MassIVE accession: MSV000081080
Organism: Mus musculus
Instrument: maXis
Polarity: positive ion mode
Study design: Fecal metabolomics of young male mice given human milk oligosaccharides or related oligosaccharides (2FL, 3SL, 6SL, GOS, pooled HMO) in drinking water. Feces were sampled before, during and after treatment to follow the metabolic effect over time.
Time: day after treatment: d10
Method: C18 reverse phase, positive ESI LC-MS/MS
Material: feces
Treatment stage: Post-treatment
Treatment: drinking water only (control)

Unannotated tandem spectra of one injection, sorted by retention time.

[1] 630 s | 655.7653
117.086	44
157.098	27
175.127	36
186.117	36
313.189	22
344.202	27
373.225	48
373.724	32
375.224	33
389.241	66
402.241	59
409.251	60
431.264	100
431.766	26
432.263	24
433.263	34
434.272	26
438.273	55
438.779	23
447.277	34
460.285	59
460.791	34
467.800	30
489.310	27
491.305	22
505.317	22
516.326	24
518.323	38
547.337	26
547.844	22
563.355	22
605.385	25
607.376	49
621.396	24
652.896	31
653.400	41

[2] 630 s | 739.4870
117.086	45
175.127	76
186.118	69
197.109	44
215.156	40
373.222	41
377.199	41
380.231	63
380.731	48
409.252	75
432.254	82
432.759	47
435.242	43
438.266	53
439.256	40
447.277	56
448.278	40
461.271	43
461.777	44
467.292	51
490.296	48
496.311	42
505.318	43
519.313	53
519.814	65
551.319	48
577.350	51
621.396	47
679.440	46
735.806	64
736.125	66
736.465	100
737.476	61

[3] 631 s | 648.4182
108.080	1
115.071	1
117.087	1
175.127	1
233.166	1
313.190	1
331.195	1
342.212	1
371.229	1
380.229	2
389.235	3
409.248	1
409.751	1
438.278	2
447.278	3
467.291	2
487.302	1
496.308	2
496.807	1
505.315	3
545.349	1
563.357	2
621.393	2
622.402	1
645.659	2
645.896	1
646.149	1
648.417	100

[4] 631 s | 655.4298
115.070	49
117.087	63
157.113	48
175.125	53
186.116	42
219.154	39
233.166	72
255.150	48
313.182	47
342.207	44
373.221	71
380.235	46
389.237	46
402.246	84
402.743	72
409.252	100
430.262	43
431.262	89
433.261	70
438.272	97
438.771	53
447.275	54
460.783	40
467.295	46
467.792	65
489.299	90
489.805	49
491.303	49
496.307	40
505.311	73
518.322	41
518.820	51
525.331	47
547.338	49
622.390	41
653.407	40

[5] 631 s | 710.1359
99.076	23
157.117	18
165.094	19
313.189	18
380.232	21
388.228	20
405.233	30
409.254	23
417.250	40
419.247	21
433.258	19
438.276	22
446.274	33
447.273	43
475.291	19
489.305	25
496.310	19
504.306	24
505.317	20
533.327	25
562.352	20
563.355	23
662.759	76
663.092	100
663.426	62
663.762	28
679.432	30
695.421	25
706.779	20
707.112	29
707.450	24

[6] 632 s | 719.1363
117.087	28
158.086	27
175.128	33
371.222	25
380.230	35
381.223	68
381.727	30
390.240	26
402.238	27
409.251	28
410.241	42
410.744	28
417.247	32
438.269	31
439.263	25
447.279	46
449.256	45
467.284	33
468.280	44
468.782	34
497.295	40
497.804	41
505.311	28
547.347	39
584.361	30
662.754	69
663.090	100
663.425	53
663.759	28
677.428	24
679.437	25
697.106	35
697.442	29
697.784	30
716.781	29
717.449	26

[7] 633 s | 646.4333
233.168	32
331.196	38
342.208	35
351.211	45
371.230	48
380.236	77
380.738	35
389.240	76
409.252	71
409.755	47
438.271	77
447.280	100
467.295	58
467.799	31
496.315	33
505.316	84
506.321	44
525.330	37
563.359	88
621.397	75

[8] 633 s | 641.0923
115.071	22
117.087	42
175.127	44
186.119	26
233.167	48
313.189	34
322.192	26
351.213	31
371.230	40
380.235	73
380.735	28
389.238	99
408.244	25
409.251	95
409.756	53
429.271	28
437.269	21
438.272	74
438.772	46
439.281	22
447.278	100
448.279	33
467.295	64
467.796	44
496.312	48
496.817	40
505.318	73
506.324	23
525.326	24
525.835	23
554.353	21
563.359	34
583.367	21
612.395	23
621.398	37
639.382	22

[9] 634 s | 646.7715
117.087	47
186.120	29
313.191	38
351.216	42
371.235	38
380.236	52
389.240	100
409.255	55
409.761	32
438.277	78
438.777	34
447.282	89
467.298	68
496.315	66
503.306	34
505.319	86
506.324	34
563.362	74
564.366	38
621.402	68

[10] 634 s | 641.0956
117.087	33
157.119	14
175.128	36
186.118	18
255.153	17
313.190	31
331.203	22
342.212	15
351.215	44
351.714	17
371.234	19
371.727	14
380.236	46
380.735	19
389.241	51
390.242	16
400.249	24
409.257	56
409.754	27
438.276	53
438.778	39
439.278	17
447.281	100
448.288	19
466.287	13
467.294	43
467.796	23
496.319	28
496.823	30
497.314	14
505.320	36
525.338	18
554.863	14
561.350	14
563.365	24
621.403	20

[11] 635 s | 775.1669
99.077	1
115.070	2
133.083	2
371.233	2
410.241	1
417.251	2
419.259	1
424.273	2
425.752	1
447.278	1
453.287	2
468.285	1
483.297	2
490.805	1
496.316	1
561.852	1
564.368	1
697.451	2
711.452	3
711.792	1
712.127	2
721.471	2
726.137	2
726.468	7
726.808	4
727.137	3
728.066	1
755.479	2
769.584	1
775.169	100

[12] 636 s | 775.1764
108.082	2
117.087	3
165.092	2
177.112	2
391.221	2
396.243	2
403.240	2
424.256	2
446.281	1
453.281	2
467.300	2
468.286	1
483.293	1
497.312	2
505.085	1
505.327	2
512.318	2
512.814	2
541.825	2
599.882	2
622.399	1
628.394	2
648.123	1
648.431	3
648.759	2
696.788	3
697.120	2
697.462	2
711.473	2
711.799	4
726.152	6
726.472	6
726.815	3
727.134	2
727.810	1
775.176	100

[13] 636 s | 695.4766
117.090	17
351.219	20
361.215	27
380.239	19
389.245	26
395.244	16
409.259	23
419.253	35
424.266	25
438.283	17
447.287	35
453.287	46
453.790	17
467.304	18
482.301	18
496.321	34
505.324	16
511.331	17
563.362	29
593.376	22
598.394	19
621.405	20
648.095	100
648.434	99
648.766	64
649.104	24
651.421	25
679.445	34
680.457	18
693.187	18

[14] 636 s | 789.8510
177.109	2
186.122	3
213.003	2
331.194	3
349.188	3
389.245	2
389.719	3
402.266	3
425.242	3
438.290	4
447.285	3
447.777	3
540.340	3
554.370	3
592.873	2
628.389	3
648.436	3
679.446	4
696.787	7
697.136	5
697.456	4
697.788	4
711.459	3
711.800	2
712.127	5
726.155	2
731.123	3
738.480	3
741.477	3
745.490	4
745.825	6
746.153	4
746.487	4
781.512	2
786.031	3
789.851	100

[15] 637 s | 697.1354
313.195	1
337.203	1
366.227	1
380.240	1
380.741	1
389.252	1
395.245	1
402.253	1
409.264	1
419.260	1
438.284	1
447.291	1
453.289	1
482.314	1
482.813	1
505.327	1
511.330	1
540.348	1
563.375	1
593.384	1
621.415	1
648.099	1
648.440	1
648.768	1
649.102	1
651.423	1
679.453	1
693.453	1
697.136	100

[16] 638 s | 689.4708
117.091	56
197.116	39
303.177	35
315.190	33
337.200	49
351.219	39
366.229	68
371.235	42
389.249	40
395.247	55
402.257	41
409.263	81
415.264	42
419.258	71
424.267	100
424.770	50
431.277	39
437.274	47
438.289	76
438.786	46
447.290	95
453.288	55
453.792	70
454.288	36
467.305	65
467.810	42
477.303	50
482.311	52
505.330	47
511.335	60
525.842	36
598.393	42
648.100	79
648.435	58
651.429	35
687.451	34

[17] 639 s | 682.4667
117.092	1
175.133	1
233.174	1
351.228	1
375.237	1
389.251	1
402.253	1
409.265	2
431.283	1
433.281	1
438.790	1
447.293	1
460.304	1
467.310	1
489.322	1
491.316	1
496.331	1
505.340	1
518.336	1
525.348	1
545.373	1
549.354	1
554.384	1
563.381	2
576.384	1
607.394	1
663.122	1
665.451	1
667.692	1
678.949	1
679.455	2
682.467	100

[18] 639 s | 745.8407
108.085	1
157.122	1
172.111	2
175.135	1
186.127	1
337.206	1
359.217	1
366.232	2
381.241	1
389.252	1
395.251	1
400.768	1
411.256	1
417.267	1
424.274	2
424.774	1
439.278	1
446.286	2
468.798	2
482.315	2
504.327	1
555.363	1
565.353	1
652.437	1
682.462	2
683.131	1
696.806	4
697.137	8
697.473	8
697.816	3
698.147	2
704.220	1
715.212	1
745.842	100

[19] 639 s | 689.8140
175.133	45
233.179	55
255.159	40
313.199	41
328.202	40
331.209	43
342.219	46
357.228	41
361.222	56
371.236	47
380.239	44
389.250	78
395.253	82
402.265	43
409.269	50
409.771	44
419.264	48
424.274	100
424.790	42
431.286	47
447.294	69
453.297	51
453.793	44
460.301	50
482.318	94
482.813	44
505.336	46
511.338	59
540.861	42
569.374	42
648.107	82
648.445	68
651.423	51
667.794	64
668.133	42
679.469	42

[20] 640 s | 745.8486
117.097	1
373.246	1
381.240	1
389.254	1
402.269	1
410.272	1
417.772	1
439.286	1
447.304	1
453.296	1
467.314	1
467.819	1
468.308	2
475.311	1
482.819	1
489.335	1
497.321	1
505.334	1
563.373	1
565.385	1
621.435	1
651.434	1
696.817	3
697.149	4
697.483	4
697.819	2
726.501	1
744.185	1
745.849	100

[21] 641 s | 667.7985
108.087	2
117.091	3
137.110	2
158.966	2
191.131	2
351.232	3
373.242	3
389.258	3
409.273	5
438.292	2
447.300	4
467.317	4
487.328	2
496.339	2
505.342	4
525.355	2
554.376	2
563.383	4
634.917	2
648.114	7
648.446	7
648.780	4
662.864	2
663.793	2
667.799	100

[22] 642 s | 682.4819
117.094	1
175.138	1
186.130	1
335.220	1
389.260	1
402.276	1
409.282	1
431.288	1
431.793	1
438.300	1
447.307	1
460.312	1
460.814	1
467.326	1
489.331	1
491.330	1
496.345	1
505.344	1
518.353	1
518.862	1
563.391	1
607.420	1
621.431	1
665.464	1
679.478	1
682.482	100

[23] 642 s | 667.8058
115.078	1
117.094	1
186.129	1
313.204	1
331.220	2
342.732	1
380.254	2
389.259	1
396.257	1
409.278	2
409.783	1
438.297	3
438.805	2
447.302	3
448.309	1
467.320	2
467.823	1
468.327	1
497.345	1
505.347	2
583.410	2
621.431	1
648.122	1
667.805	100

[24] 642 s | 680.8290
117.094	100
233.179	50
351.234	56
373.250	77
380.259	75
389.259	85
402.267	54
409.275	79
409.777	63
431.290	72
431.793	56
433.289	87
438.297	68
447.307	88
460.311	90
467.319	51
467.821	54
489.329	96
491.336	46
505.347	55
518.358	69
525.365	50
549.374	47
563.391	49
607.418	62
621.432	62
665.462	76

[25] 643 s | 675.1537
99.084	29
117.096	40
186.127	40
233.181	31
313.206	60
331.221	34
373.247	49
373.749	32
375.246	37
380.255	100
389.264	51
402.269	64
409.279	50
409.778	33
431.288	71
433.290	68
438.298	45
438.799	29
447.304	58
460.312	50
460.814	46
461.313	27
467.326	60
467.822	31
489.335	33
489.834	30
490.328	39
491.330	31
496.343	28
503.329	30
525.364	27
547.376	30
547.878	29
549.377	28
621.437	32
665.456	27

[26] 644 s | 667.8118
117.093	1
186.132	1
313.212	1
331.219	2
351.241	1
371.253	1
380.258	1
380.758	1
389.262	3
390.277	1
409.278	2
409.783	1
438.302	2
438.805	1
447.306	2
467.324	2
467.827	1
496.349	1
497.344	1
505.354	2
525.368	1
563.393	1
621.440	2
622.440	1
667.812	100

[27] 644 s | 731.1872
117.094	2
175.138	1
233.183	1
380.258	1
388.253	1
389.269	1
395.266	1
402.269	1
409.282	2
417.281	2
438.309	1
446.298	1
446.800	1
447.308	1
453.305	1
463.305	1
482.331	1
491.336	1
496.345	1
504.342	1
521.350	1
637.435	1
667.803	1
679.484	1
682.150	3
682.488	4
682.820	4
683.154	3
724.526	1
731.187	100

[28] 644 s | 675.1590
108.086	32
117.095	59
158.969	42
175.141	47
299.192	45
344.229	32
351.237	53
371.252	36
373.252	58
375.246	74
380.256	33
389.268	37
402.270	91
402.774	53
409.278	87
410.292	42
429.299	41
431.289	49
431.795	51
433.294	51
438.303	85
447.306	68
460.320	100
460.813	34
467.317	82
467.823	34
487.344	40
489.335	59
489.835	57
506.357	40
518.357	59
518.856	49
547.385	46
548.373	34
563.398	40
671.706	39

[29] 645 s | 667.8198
117.096	1
175.141	1
233.187	1
313.217	1
331.226	1
351.241	1
380.264	1
387.252	1
389.269	1
390.265	1
409.287	1
429.302	1
438.307	1
447.312	2
448.314	1
467.330	2
496.354	1
496.856	1
505.357	1
525.375	1
554.394	1
563.402	2
621.449	1
622.443	1
667.820	100

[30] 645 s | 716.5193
87.045	2
117.094	3
361.239	2
395.270	2
408.287	1
409.285	1
419.277	1
424.295	1
429.306	1
437.304	1
445.295	1
447.313	2
460.313	1
467.325	2
467.829	1
482.833	1
563.398	1
569.908	1
621.457	2
628.446	2
651.456	1
667.486	2
667.819	9
668.153	6
668.487	3
682.494	1
682.725	1
682.839	1
696.836	2
709.503	2
711.913	1
713.866	2
716.520	100

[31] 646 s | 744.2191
117.093	63
186.135	91
216.144	48
245.166	41
352.232	66
381.753	55
391.245	47
409.286	63
410.281	50
438.305	57
439.296	97
447.318	50
467.833	81
468.330	56
468.825	43
475.332	44
497.345	47
498.338	45
503.358	50
505.357	58
526.372	66
527.365	42
555.384	48
563.405	51
621.448	46
667.476	72
667.820	65
679.495	51
697.170	50
737.543	59
740.526	62
740.859	54
741.194	100
741.282	62

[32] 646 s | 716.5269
117.095	1
175.145	1
313.213	1
342.241	1
380.273	1
395.273	2
409.287	2
419.286	1
424.297	1
431.304	1
438.309	2
447.318	1
453.323	3
460.333	2
467.333	3
477.336	1
482.338	1
496.351	1
503.343	1
511.360	1
540.389	1
540.882	2
667.490	5
667.824	5
668.157	7
668.496	2
679.499	1
682.229	2
716.527	100

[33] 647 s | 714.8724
115.083	8
117.097	12
172.118	13
233.186	8
313.220	10
331.229	12
351.246	16
366.251	10
371.262	9
389.275	12
395.277	12
395.777	13
409.291	10
419.285	8
424.297	23
447.318	12
453.315	12
477.331	9
482.340	13
496.358	11
505.367	12
506.366	9
511.873	10
525.386	10
540.380	8
541.384	8
563.411	14
667.489	91
667.827	100
668.160	71
668.490	31
668.827	15
709.511	18
711.531	12
711.852	11
712.181	16

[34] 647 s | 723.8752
117.101	22
172.119	15
175.144	14
233.185	15
330.723	13
359.247	14
380.269	19
388.263	37
389.278	18
395.767	14
405.269	19
409.795	16
417.293	22
417.790	14
431.800	19
438.806	14
446.314	20
446.808	22
447.318	16
448.319	14
453.319	19
475.332	24
504.861	17
533.384	20
563.414	15
591.921	20
667.490	85
667.827	100
668.157	62
668.494	26
669.485	17
678.490	23
682.168	30
682.494	36
720.814	15
721.844	16

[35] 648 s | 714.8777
87.048	8
117.098	13
175.144	8
373.255	9
380.266	9
389.274	10
395.276	13
409.291	9
409.799	16
419.287	10
424.294	10
438.311	9
447.321	13
496.359	19
505.362	10
511.365	8
525.885	9
554.400	10
563.411	10
593.426	9
621.458	10
651.469	8
667.496	100
667.827	79
668.162	58
668.493	22
668.831	14
679.500	15
711.527	8
711.848	15

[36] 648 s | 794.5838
87.050	3
144.084	5
172.117	3
255.076	4
305.176	4
343.239	3
359.254	3
409.282	4
435.289	3
446.833	3
483.337	5
483.829	4
512.366	4
547.899	4
621.825	3
667.491	4
667.834	6
668.160	4
682.179	5
682.507	4
716.532	5
716.854	4
717.194	4
730.325	3
730.878	4
731.210	5
731.531	8
745.541	5
745.878	15
746.218	5
746.551	3
747.044	3
750.551	4
791.231	3
792.693	3
794.587	100

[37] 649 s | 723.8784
157.112	12
175.144	13
186.136	18
191.143	14
223.156	14
351.242	14
359.242	14
371.267	13
379.762	13
380.265	15
405.264	14
438.312	19
438.816	23
446.312	30
446.818	12
447.320	14
453.320	16
467.342	18
475.836	13
504.354	15
533.385	15
533.886	15
554.399	14
607.444	14
637.457	15
667.494	47
667.829	100
668.162	51
668.495	47
682.174	21
682.505	24
701.519	26
701.857	32
702.522	15
720.835	14
721.527	18

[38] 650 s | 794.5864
117.098	3
192.159	2
313.219	2
380.268	3
396.273	3
409.293	3
454.314	3
455.835	2
467.332	3
518.389	2
541.883	3
563.403	2
599.424	3
621.457	2
653.458	2
667.503	3
668.154	4
679.509	3
682.160	2
682.503	3
701.519	2
716.203	3
716.534	3
716.868	5
730.882	3
731.212	3
731.550	3
745.545	4
745.888	4
746.222	5
750.567	3
792.291	2
794.588	100

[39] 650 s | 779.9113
175.150	2
221.022	2
409.295	2
410.289	2
431.296	2
435.291	2
453.318	2
460.319	2
461.328	2
468.335	2
475.337	2
547.418	2
555.406	2
591.418	3
667.492	4
667.838	2
668.158	2
668.500	3
709.510	2
716.197	4
716.527	3
716.867	3
717.195	2
730.879	7
731.209	12
731.541	7
731.884	3
732.549	2
737.571	2
777.218	2
778.159	2
778.288	2
779.911	100

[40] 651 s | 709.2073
115.080	30
117.098	43
175.147	28
233.192	27
344.235	30
361.246	29
366.257	38
380.270	48
395.276	43
395.780	36
409.289	37
419.289	42
424.295	74
424.796	42
431.306	28
438.314	41
438.814	31
447.322	37
453.826	43
460.335	28
467.338	38
473.321	28
480.344	29
482.346	67
482.841	34
489.363	31
496.362	37
505.364	28
511.363	27
525.883	31
540.392	36
563.407	37
667.498	100
667.832	80
668.180	42
686.846	38
